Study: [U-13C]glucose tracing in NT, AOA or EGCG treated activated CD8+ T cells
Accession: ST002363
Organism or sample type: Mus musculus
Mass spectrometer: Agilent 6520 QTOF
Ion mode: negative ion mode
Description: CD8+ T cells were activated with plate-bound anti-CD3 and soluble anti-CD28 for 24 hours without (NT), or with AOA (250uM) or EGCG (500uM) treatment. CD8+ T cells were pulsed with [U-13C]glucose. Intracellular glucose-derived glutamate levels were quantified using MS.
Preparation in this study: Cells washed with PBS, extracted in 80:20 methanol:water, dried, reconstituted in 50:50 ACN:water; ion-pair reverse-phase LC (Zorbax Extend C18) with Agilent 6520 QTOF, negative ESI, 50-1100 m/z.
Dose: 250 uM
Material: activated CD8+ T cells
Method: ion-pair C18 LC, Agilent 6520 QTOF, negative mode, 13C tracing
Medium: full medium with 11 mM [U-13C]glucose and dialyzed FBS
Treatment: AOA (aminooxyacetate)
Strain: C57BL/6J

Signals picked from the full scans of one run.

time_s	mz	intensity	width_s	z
202	319.004	1.8e3	1	-
202	228.996	1.6e3	5	-
203	246.999	2.4e3	23	-
203	101.016	1.6e3	2	-
203	180.989	2.8e3	25	-
203	403.008	1.5e3	6	-
203	311.001	1.3e3	10	-
203	268.998	2.1e3	10	-
203	147.020	1.5e3	7	-
203	223.009	1.6e3	2	-
203	242.993	1.3e3	2	-
203	212.994	1.8e3	5	-
203	381.001	1.5e3	4	-
204	387.007	1.6e3	8	-
204	395.007	1.5e3	2	-
204	313.000	1.3e3	4	-
204	299.006	1.2e3	2	-
204	294.996	2.3e3	4	-
204	280.999	1.7e3	6	-
204	337.006	1.7e3	3	-
204	389.002	1.4e3	20	-
204	467.007	1.3e3	17	-
204	427.007	1.3e3	14	-
204	425.005	1.3e3	9	-
205	399.008	1.4e3	10	-
205	395.005	1.6e3	7	-
205	417.007	1.5e3	5	-
205	150.998	1.3e3	5	-
205	168.992	2.3e3	7	-
205	280.996	1.7e3	1	-
205	365.010	1.3e3	7	-
206	252.997	1.4e3	7	-
206	333.005	1.6e3	6	-
206	114.992	2.6e3	16	-
206	142.993	1.4e3	34	-
206	371.003	1.4e3	7	-
206	292.996	1.3e3	2	-
207	385.002	1.5e3	5	-
207	209.004	3.1e3	114	-
207	129.034	1.9e3	2	-
